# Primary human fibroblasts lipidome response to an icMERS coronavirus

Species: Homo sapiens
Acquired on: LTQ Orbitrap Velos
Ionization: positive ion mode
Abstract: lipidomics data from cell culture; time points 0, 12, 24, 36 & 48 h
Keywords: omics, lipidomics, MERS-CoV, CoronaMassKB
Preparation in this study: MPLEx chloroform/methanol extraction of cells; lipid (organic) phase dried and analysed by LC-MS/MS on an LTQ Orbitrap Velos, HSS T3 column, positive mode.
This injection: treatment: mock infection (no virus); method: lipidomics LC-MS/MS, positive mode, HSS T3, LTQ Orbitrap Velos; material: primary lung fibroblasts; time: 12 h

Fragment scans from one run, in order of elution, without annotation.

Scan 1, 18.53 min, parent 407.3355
89.0131, 156
113.0470, 55
133.0465, 515
151.0563, 44
169.1423, 54
177.0460, 200
213.2724, 50
221.1240, 119
239.1461, 1000
257.2198, 487
301.1992, 444
319.3579, 89
321.8279, 56
335.3152, 54
347.3639, 371
348.1464, 49
363.3947, 151
389.3103, 417

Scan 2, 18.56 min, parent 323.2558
97.0631, 34
112.9999, 44
123.1191, 111
137.1294, 49
149.1680, 41
179.1410, 41
197.1632, 47
210.8793, 43
217.0523, 39
225.2785, 35
263.1938, 82
267.2450, 78
268.2474, 272
276.2673, 44
277.3240, 68
293.0754, 40
305.3028, 1000
306.2877, 189

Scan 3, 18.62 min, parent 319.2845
89.0543, 181
107.0080, 38
133.0523, 166
151.0177, 1000
169.1796, 21
179.1087, 20
193.1389, 22
235.0600, 45
257.2914, 207
259.1258, 36
301.2146, 169
302.2224, 24

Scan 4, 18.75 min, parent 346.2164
117.0762, 28
122.0485, 25
129.1183, 31
207.0882, 1000
208.1562, 73
216.1222, 33
224.2469, 48
233.0796, 85
288.1313, 28
309.8726, 20
311.2057, 901
328.4076, 349
329.2956, 94

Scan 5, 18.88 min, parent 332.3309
99.0753, 62
122.1201, 54
163.9904, 83
192.2146, 20
212.2234, 57
217.8506, 106
233.1139, 29
234.1036, 118
240.1487, 1000
247.0515, 24
288.1131, 89
290.2523, 79
314.3407, 64
315.1373, 26

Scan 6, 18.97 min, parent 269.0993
109.1416, 43
111.0777, 52
120.0129, 48
127.0663, 88
137.1296, 54
153.1497, 51
155.1326, 46
165.1709, 89
167.0736, 64
171.1690, 48
181.0745, 35
202.1323, 40
209.1714, 83
215.2520, 34
226.2882, 32
227.1468, 100
237.1987, 32
251.2867, 1000

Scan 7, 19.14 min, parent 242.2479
99.0368, 62
119.0248, 71
124.1137, 87
142.1496, 62
159.0350, 123
182.1221, 185
187.0348, 55
189.1692, 68
196.2083, 734
198.0388, 216
199.9239, 131
206.2591, 352
208.2518, 277
212.0331, 71
224.2629, 1000
225.1304, 562

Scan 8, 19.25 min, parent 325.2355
105.0333, 27
105.0694, 30
123.1167, 32
150.9626, 15
158.0543, 14
169.0950, 17
220.1122, 41
221.1140, 23
265.9862, 20
268.1699, 33
325.2348, 1000

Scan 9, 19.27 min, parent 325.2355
111.0674, 55
123.1344, 75
151.1182, 55
181.1584, 77
223.2435, 63
240.1992, 43
247.2612, 47
251.2687, 121
253.2708, 70
265.2746, 98
266.2867, 49
267.3276, 66
269.2708, 88
279.0576, 71
281.3261, 90
289.2972, 198
298.3734, 193
307.3699, 1000

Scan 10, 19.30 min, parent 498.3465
104.0938, 29
105.0512, 32
184.1259, 143
185.0049, 67
186.0858, 45
437.3544, 226
478.6501, 22
480.4411, 1000
481.5170, 134

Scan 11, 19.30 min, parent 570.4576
133.0858, 1000
177.1121, 290
184.0738, 57
260.8793, 28
282.8160, 33
321.1681, 28
361.4260, 27
371.2251, 89
399.8794, 31
465.2361, 429
483.2452, 583

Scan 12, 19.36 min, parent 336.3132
100.0259, 44
109.1448, 50
121.0832, 35
125.1149, 37
137.0443, 31
160.8780, 59
162.0391, 27
198.2064, 30
210.1795, 35
212.2723, 63
226.2670, 49
235.1307, 43
252.2007, 61
276.2045, 54
300.2056, 25
319.3842, 1000
320.3619, 36
327.9706, 99

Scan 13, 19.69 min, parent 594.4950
145.0417, 119
184.1066, 194
289.2981, 186
361.4180, 73
433.4382, 79
487.2725, 96
505.4902, 104
509.2965, 30
512.5379, 23
521.5180, 36
534.3738, 105
535.5038, 82
536.4909, 35
549.3804, 35
574.5007, 23
576.5518, 154
577.6350, 1000
578.9107, 33

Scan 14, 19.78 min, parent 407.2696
111.0070, 65
133.0404, 166
177.1200, 104
185.1637, 53
207.2000, 53
239.2679, 664
263.1212, 82
285.3434, 63
301.2935, 126
329.3464, 52
347.3858, 270
349.3716, 287
351.2463, 59
353.2958, 50
358.3644, 56
389.4445, 1000
390.2781, 124
398.3154, 63

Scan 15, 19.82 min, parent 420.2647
97.0460, 74
224.1628, 78
247.1793, 101
299.2421, 94
313.1235, 127
339.2651, 96
360.3414, 157
361.3054, 94
363.2377, 80
364.2565, 81
375.4624, 207
378.3385, 109
384.2373, 149
388.3735, 266
389.3234, 101
402.4965, 986
403.3887, 1000
411.9426, 92

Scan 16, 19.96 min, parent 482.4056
103.9526, 43
133.0858, 1000
156.0755, 40
177.1125, 148
191.0740, 39
195.1216, 54
239.1483, 88
270.2693, 43
283.1732, 108
317.9697, 42
341.2958, 60
377.9154, 44
397.8529, 45

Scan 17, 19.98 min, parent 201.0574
97.1359, 8
114.0551, 23
142.0350, 11
173.0954, 11
201.0573, 1000

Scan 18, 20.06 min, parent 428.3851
203.1041, 178
209.0568, 291
220.2445, 398
265.1865, 306
269.3217, 683
270.3242, 653
307.0159, 283
309.3638, 366
318.9883, 655
341.1562, 525
343.3908, 229
365.3924, 372
368.2662, 238
370.2347, 192
371.2623, 260
410.3571, 935
411.4161, 1000
420.3486, 219

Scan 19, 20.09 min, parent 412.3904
109.1020, 196
128.9526, 248
147.1140, 200
163.9054, 164
242.0946, 1000
273.0400, 162
281.9807, 155
285.8398, 174
301.1099, 631
301.1384, 636
317.1326, 159
328.0826, 363
351.0026, 193
391.1029, 189

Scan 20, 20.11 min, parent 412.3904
194.8984, 93
242.2012, 88
269.2845, 129
272.3073, 136
286.1601, 94
305.7883, 165
319.2543, 86
322.3702, 171
335.3264, 175
336.3886, 153
349.4051, 263
352.4169, 479
354.3879, 197
358.1818, 152
370.1627, 170
385.2387, 163
394.3612, 815
395.3663, 1000

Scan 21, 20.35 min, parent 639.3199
144.0266, 46
171.1417, 43
181.0260, 173
197.0721, 93
235.1276, 64
311.2920, 53
313.1209, 119
331.1297, 71
369.1823, 1000
377.0912, 127
393.1311, 58
433.1527, 257
527.1970, 90
555.2656, 144
564.3796, 53
583.2599, 209
611.3255, 803
639.3196, 365

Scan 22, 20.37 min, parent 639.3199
235.1292, 22
282.7711, 27
311.2989, 32
369.3343, 29
489.4648, 31
535.4050, 25
554.2019, 21
583.3295, 265
595.3641, 32
604.1090, 33
608.5621, 20
611.3678, 1000
621.3956, 110

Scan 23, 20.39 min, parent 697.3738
228.1793, 108
309.2299, 181
323.3316, 85
346.1790, 215
434.3095, 375
438.1663, 548
512.5166, 169
541.4453, 112
576.5593, 111
595.5323, 115
599.7601, 933
605.2000, 91
610.6646, 256
612.7612, 130
637.1591, 202
639.3150, 1000
679.4196, 395
680.3752, 152

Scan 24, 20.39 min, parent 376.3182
102.9658, 14
114.9029, 14
127.0827, 15
173.8162, 12
181.9485, 13
293.1838, 24
302.1881, 24
376.3181, 1000

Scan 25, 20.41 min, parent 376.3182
125.0080, 95
149.1567, 95
152.0400, 111
229.2706, 160
238.2350, 118
247.2043, 403
257.2866, 238
288.2122, 144
293.3062, 171
316.6751, 139
334.2428, 92
334.8674, 221
340.2925, 290
345.2896, 195
345.9595, 151
348.2378, 248
358.2968, 1000
359.2957, 471

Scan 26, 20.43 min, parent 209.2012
83.0449, 94
112.9727, 212
121.1607, 191
135.0517, 54
136.0906, 61
150.0500, 94
153.1546, 88
163.1771, 455
167.1044, 41
168.1792, 126
173.0721, 63
177.1954, 107
191.2066, 1000

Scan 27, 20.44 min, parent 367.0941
113.8384, 229
135.0821, 209
149.0595, 1000
149.8151, 208
168.0420, 198
175.1119, 196
189.1295, 312
194.9074, 200
203.1444, 286
241.1495, 245
242.8685, 178
245.1529, 400
254.8100, 214
284.1171, 202
318.9254, 202
349.2805, 421
349.3081, 543

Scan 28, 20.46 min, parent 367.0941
111.0085, 26
123.1056, 36
149.0951, 30
205.2574, 57
209.2189, 50
245.1997, 89
251.1451, 35
260.9284, 45
265.2825, 71
307.2871, 64
309.2142, 361
311.2953, 87
331.3776, 82
332.3970, 81
335.2974, 26
339.9832, 112
349.3347, 1000
350.1261, 29

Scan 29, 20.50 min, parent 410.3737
148.0631, 35
350.3580, 1000
352.3448, 175
365.3508, 22
369.2067, 86
392.4338, 189
393.4535, 124

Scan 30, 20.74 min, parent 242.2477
98.0712, 83
112.1007, 60
144.0010, 82
167.1311, 65
173.0065, 139
182.1129, 184
182.9782, 49
184.0978, 140
189.0749, 135
206.1727, 152
215.0394, 204
224.1434, 1000
225.1688, 458

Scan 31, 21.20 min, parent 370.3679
106.0983, 59
111.0680, 52
135.0945, 99
155.0258, 61
218.9075, 59
226.1975, 96
227.1976, 53
247.2058, 314
248.1850, 527
284.3098, 69
299.3604, 88
301.2710, 59
312.1825, 64
328.3309, 125
339.2554, 69
352.4032, 619
353.3986, 266
355.0284, 1000

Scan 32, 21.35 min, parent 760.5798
177.0210, 73
183.9867, 1000
223.1105, 50
309.1759, 72
329.3828, 66
342.0207, 74
353.2690, 74
504.3431, 97
505.2881, 119
547.5011, 172
556.5138, 44
579.6093, 54
605.6882, 133
675.1771, 63
699.4880, 85
701.2488, 41
742.4816, 56
743.6768, 898

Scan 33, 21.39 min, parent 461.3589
107.0669, 39
152.8495, 47
165.0508, 40
176.9933, 109
245.9083, 47
302.1841, 43
322.0108, 43
415.1513, 42
417.2388, 98
418.1051, 43
418.2403, 1000
449.2787, 44
461.3654, 387

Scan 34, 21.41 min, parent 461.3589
289.2682, 41
339.3670, 88
341.3972, 46
348.4279, 88
400.2621, 188
401.3388, 121
404.4644, 47
405.4276, 89
416.6881, 86
417.5138, 193
418.3647, 1000
419.3404, 145
425.3058, 88
429.3207, 90
442.8431, 66
443.4454, 493
444.3571, 63
452.3091, 92

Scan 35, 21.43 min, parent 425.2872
169.0313, 74
184.0217, 133
219.1351, 97
265.2250, 61
293.2887, 128
294.9506, 73
296.0872, 62
297.2106, 59
299.1759, 62
307.3597, 75
322.3417, 123
325.2159, 65
347.2399, 97
351.4257, 90
365.3386, 359
389.3713, 62
407.3372, 775
408.3932, 1000

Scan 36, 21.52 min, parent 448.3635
141.1611, 59
171.1295, 1000
289.2296, 77
290.2770, 61
307.3737, 72
308.3629, 43
329.2542, 62
341.9443, 95
344.1055, 52
371.2995, 190
388.3534, 92
403.3460, 871
406.3231, 96
412.3923, 53
430.4618, 272
431.4041, 321
432.2783, 197
435.7101, 35

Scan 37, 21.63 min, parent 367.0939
139.0912, 56
155.1258, 53
160.0798, 49
165.1975, 65
207.2489, 66
233.0433, 58
235.2963, 78
239.3004, 60
245.2011, 76
293.3117, 61
299.3517, 51
309.2084, 747
321.3169, 118
331.3910, 140
340.1621, 308
348.7531, 137
349.3902, 1000
350.3534, 125

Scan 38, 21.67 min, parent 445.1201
235.0176, 22
257.2083, 21
283.2772, 28
325.2825, 61
341.1830, 126
343.0912, 31
351.3503, 22
361.1235, 27
385.3472, 22
403.3917, 45
417.4429, 23
420.9692, 24
427.2040, 206
429.1159, 1000
436.9939, 58

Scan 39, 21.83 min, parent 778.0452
177.0144, 179
251.7808, 177
342.3490, 291
353.3359, 217
355.6819, 195
434.5153, 148
592.7535, 377
606.6270, 256
650.6288, 153
654.7947, 376
657.0910, 395
657.7590, 167
715.9802, 201
717.6824, 192
725.1926, 344
747.8532, 260
759.9913, 265
769.1410, 1000

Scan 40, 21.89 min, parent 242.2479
99.8997, 134
119.9977, 243
129.0043, 307
164.1046, 106
178.9735, 51
182.1342, 297
184.0912, 360
186.1668, 267
198.1523, 100
200.1217, 1000
206.2205, 411
212.0977, 319
214.1801, 122
225.0802, 161

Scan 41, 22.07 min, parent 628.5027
117.0914, 27
133.0858, 351
177.1120, 114
460.4121, 215
583.5165, 1000

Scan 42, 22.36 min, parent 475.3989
209.2668, 59
321.3412, 231
363.3673, 1000
364.3668, 108
419.3841, 65
457.4765, 54
458.4035, 27
460.4561, 162

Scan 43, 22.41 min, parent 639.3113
337.0236, 23
338.0263, 28
339.0280, 23
393.0864, 51
394.0893, 73
395.0915, 73
470.1187, 25
471.1228, 26
526.1833, 141
527.1856, 298
582.2450, 227
583.2480, 1000
639.3112, 162

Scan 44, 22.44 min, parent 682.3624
393.0865, 40
525.1790, 165
581.2420, 1000
637.3048, 546

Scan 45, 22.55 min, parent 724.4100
213.1802, 428
299.8380, 329
397.4230, 370
415.8907, 367
530.4833, 435
535.8498, 310
598.7405, 537
638.3760, 559
639.5813, 840
647.5580, 476
661.5655, 302
675.5900, 347
680.3989, 307
690.5964, 328
692.5503, 422
693.7646, 422
706.6957, 1000
707.7093, 981

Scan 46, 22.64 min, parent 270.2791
99.0126, 62
109.0828, 92
126.1034, 118
129.0463, 99
138.0374, 100
142.1396, 129
150.1092, 69
158.1575, 472
162.1737, 65
184.8679, 152
215.1504, 101
226.7377, 595
228.0901, 532
234.2036, 335
235.1520, 101
238.2732, 179
252.2343, 749
253.2121, 1000

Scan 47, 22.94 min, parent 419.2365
117.0058, 319
181.1186, 21
193.0688, 206
219.0929, 85
221.1108, 462
297.2027, 1000
323.2972, 36
363.3071, 35
401.3464, 92

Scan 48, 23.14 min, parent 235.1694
83.0587, 40
95.0928, 57
109.0912, 118
118.0826, 1000
123.0259, 72
132.8906, 106
157.0970, 59
165.2099, 115
179.1733, 50
180.1803, 65
199.1165, 107
205.1647, 79
207.0019, 37
218.1535, 30

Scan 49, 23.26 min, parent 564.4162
424.3900, 24
478.6950, 20
480.4263, 1000
481.4358, 132
508.4289, 347
509.4191, 56
546.4088, 80
547.5836, 96

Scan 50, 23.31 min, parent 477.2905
207.0812, 163
249.1214, 117
257.3145, 86
269.1136, 154
357.2033, 167
363.3455, 108
365.3025, 87
379.3188, 77
381.2600, 74
392.2086, 91
417.3877, 132
418.2979, 126
419.3589, 174
421.1645, 180
428.4805, 79
432.2878, 156
459.4466, 1000
460.4208, 645

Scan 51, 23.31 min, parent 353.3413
95.0852, 435
97.1009, 504
109.1011, 1000
111.1167, 620
123.1168, 835
125.1324, 214
127.1117, 220
137.1325, 547
149.1324, 314
151.1481, 815
163.1482, 112
165.1639, 230
177.1638, 152
179.1795, 145
191.1794, 454
193.1952, 239
233.2262, 119
353.3385, 501

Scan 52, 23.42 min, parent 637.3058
337.0227, 74
393.0857, 148
469.1172, 45
525.1794, 384
581.2420, 1000
637.3038, 134

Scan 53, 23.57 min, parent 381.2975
113.0185, 151
126.9947, 279
138.9146, 76
151.1514, 39
211.1279, 42
269.2207, 44
277.2289, 135
289.3042, 73
293.2979, 45
296.0632, 34
307.3159, 33
321.3266, 58
323.1566, 72
336.2805, 62
345.3249, 110
353.3660, 41
363.3654, 1000
364.3560, 130

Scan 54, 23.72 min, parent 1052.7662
267.0482, 41
309.1841, 38
313.2968, 109
353.1814, 54
357.3610, 67
489.4833, 28
529.5113, 62
573.5914, 37
619.7613, 56
665.6513, 110
712.5479, 35
764.3376, 37
771.7351, 40
811.6456, 77
991.7123, 87
1021.8746, 31
1034.9214, 102
1035.8765, 1000

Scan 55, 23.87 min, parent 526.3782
183.9969, 136
185.0357, 65
186.0475, 39
463.4180, 30
465.3568, 465
466.4188, 30
506.4253, 31
508.4385, 1000
509.4483, 143

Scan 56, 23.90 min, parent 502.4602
140.1434, 236
251.1977, 34
277.2129, 17
363.3231, 151
389.3383, 63
390.3338, 214
502.4587, 1000

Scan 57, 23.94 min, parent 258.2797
90.0767, 260
97.1212, 56
103.9671, 255
125.0969, 77
136.1216, 109
181.1596, 90
230.1940, 96
241.2645, 1000

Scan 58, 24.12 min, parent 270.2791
88.0792, 149
97.0967, 164
102.1101, 42
137.0636, 56
138.0036, 69
163.0329, 91
166.0891, 236
174.1042, 53
186.1105, 195
187.0616, 33
192.0111, 48
210.2112, 200
226.0688, 260
228.1658, 309
234.1918, 251
252.3165, 1000
253.2073, 773

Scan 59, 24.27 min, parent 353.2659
95.0577, 327
97.0748, 233
109.0528, 396
111.1071, 247
123.0202, 722
125.1082, 250
137.0286, 545
151.0564, 874
165.1630, 491
177.1310, 128
191.2043, 357
193.1365, 722
233.2343, 139
247.2213, 125
275.2881, 433
291.3467, 125
293.3257, 220
335.3713, 1000

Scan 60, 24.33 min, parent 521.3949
117.0268, 118
283.0706, 242
309.2938, 118
333.3817, 117
349.0731, 346
384.1121, 130
395.3545, 115
399.4623, 99
434.4609, 120
436.0730, 168
438.4315, 133
460.5043, 117
461.5318, 357
463.3893, 274
479.4091, 117
503.5631, 1000
504.3861, 403
512.9454, 233

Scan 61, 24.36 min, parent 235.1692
105.1351, 652
110.9641, 94
116.9716, 57
118.0851, 1000
118.9634, 51
121.1105, 112
123.0444, 145
133.0774, 46
135.0862, 219
137.0917, 195
143.0382, 45
157.0738, 43
173.1952, 47
175.1055, 87
189.8617, 127
193.0350, 118
207.2381, 67
217.1185, 350

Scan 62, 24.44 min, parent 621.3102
273.7448, 49
394.0119, 63
433.4247, 36
471.3222, 38
475.3364, 35
495.4580, 59
556.4259, 129
561.4811, 115
563.4888, 61
565.3832, 1000
566.3900, 258
575.3450, 74
577.2603, 66
586.0973, 66
586.7388, 49
601.5166, 49
603.5677, 116
604.4877, 65

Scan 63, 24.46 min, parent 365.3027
95.0892, 66
123.1160, 161
151.1079, 131
153.0763, 75
217.1669, 70
225.1961, 96
233.2617, 79
243.1797, 83
245.2513, 106
253.2030, 74
287.1692, 71
295.1516, 74
305.1961, 69
309.2652, 125
319.2422, 94
329.3355, 255
347.3741, 1000
348.3622, 339

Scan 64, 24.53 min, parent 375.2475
107.0974, 35
136.9651, 228
205.1575, 29
219.2796, 44
253.2926, 71
263.1836, 29
270.2331, 54
273.3157, 38
279.3295, 32
291.3107, 29
293.2882, 40
301.2492, 1000
302.1874, 68
317.3397, 74
330.2880, 54
357.2484, 274
358.3017, 80
359.1411, 48

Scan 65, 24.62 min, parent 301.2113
97.0994, 101
121.0760, 287
135.0362, 217
161.1340, 123
175.2196, 277
178.1013, 99
203.1615, 208
204.2368, 229
215.0217, 227
217.2717, 333
225.0055, 206
227.2032, 572
241.2037, 270
245.2016, 199
259.2556, 174
273.2532, 246
283.0789, 1000
283.7745, 194

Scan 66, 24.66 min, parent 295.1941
95.0848, 9
97.1009, 6
109.1003, 9
111.1170, 5
132.0988, 5
151.1471, 8
172.9027, 6
217.1022, 7
245.2279, 10
277.1740, 6
279.2667, 5
295.1938, 1000

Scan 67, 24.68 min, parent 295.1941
109.0831, 73
123.0666, 83
129.0880, 55
137.0939, 63
153.1681, 80
211.1935, 141
219.1041, 94
221.2340, 102
225.1175, 57
235.1432, 149
237.2623, 113
239.2152, 147
245.1878, 72
249.2870, 89
250.1757, 50
263.3167, 145
267.2396, 80
277.2679, 1000

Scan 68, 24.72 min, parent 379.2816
153.0961, 58
167.2011, 50
219.2769, 47
251.2888, 84
277.2914, 56
305.2732, 45
319.2816, 385
320.1907, 65
322.3427, 52
323.3956, 208
334.4024, 387
335.3740, 68
336.2333, 45
338.3413, 81
343.4194, 103
345.2876, 58
361.3594, 1000
362.2912, 228

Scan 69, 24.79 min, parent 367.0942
95.0848, 422
97.0262, 463
97.1008, 428
109.1016, 875
111.1174, 405
123.1163, 826
135.1175, 334
149.1323, 379
182.9734, 339
254.9528, 381
256.7620, 413
268.2271, 302
311.2126, 1000
322.0975, 339

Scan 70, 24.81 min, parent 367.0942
109.0816, 33
123.1228, 160
137.9963, 31
151.1761, 34
179.1753, 64
181.2066, 34
207.1693, 31
235.2286, 51
279.2009, 35
293.0943, 32
303.3330, 58
307.3730, 109
308.9861, 758
311.2246, 234
331.3962, 97
340.1054, 258
349.2778, 1000
350.3837, 84

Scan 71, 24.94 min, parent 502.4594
242.0396, 75
251.1446, 60
281.1090, 39
363.3262, 323
377.2808, 72
389.3589, 49
390.3540, 1000
391.3912, 102
416.6889, 70
417.3816, 69
421.7290, 66
426.4202, 112
439.3240, 134
441.2813, 85
444.2510, 96
457.4359, 59
484.4393, 216
485.3817, 548

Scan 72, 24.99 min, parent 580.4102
301.3022, 109
302.2898, 32
376.4280, 31
440.4831, 21
478.4223, 22
496.4375, 1000
497.4685, 56
524.4316, 238
525.4596, 26
562.5870, 26
563.5652, 24

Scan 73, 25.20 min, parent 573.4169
236.1014, 130
245.0314, 136
328.2497, 195
332.8551, 287
359.6523, 160
425.4333, 181
426.4598, 869
439.4967, 157
510.5414, 439
513.4270, 157
515.4354, 177
528.6063, 273
531.7521, 156
540.4107, 212
541.5618, 166
543.3571, 138
555.4800, 1000
556.5888, 193

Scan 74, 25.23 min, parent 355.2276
95.0852, 54
103.0748, 24
109.1010, 36
211.2065, 34
266.9986, 70
285.0094, 222
295.1941, 1000
296.1981, 65
313.2046, 506
314.2068, 32
326.3421, 66
327.3395, 22
355.2284, 325
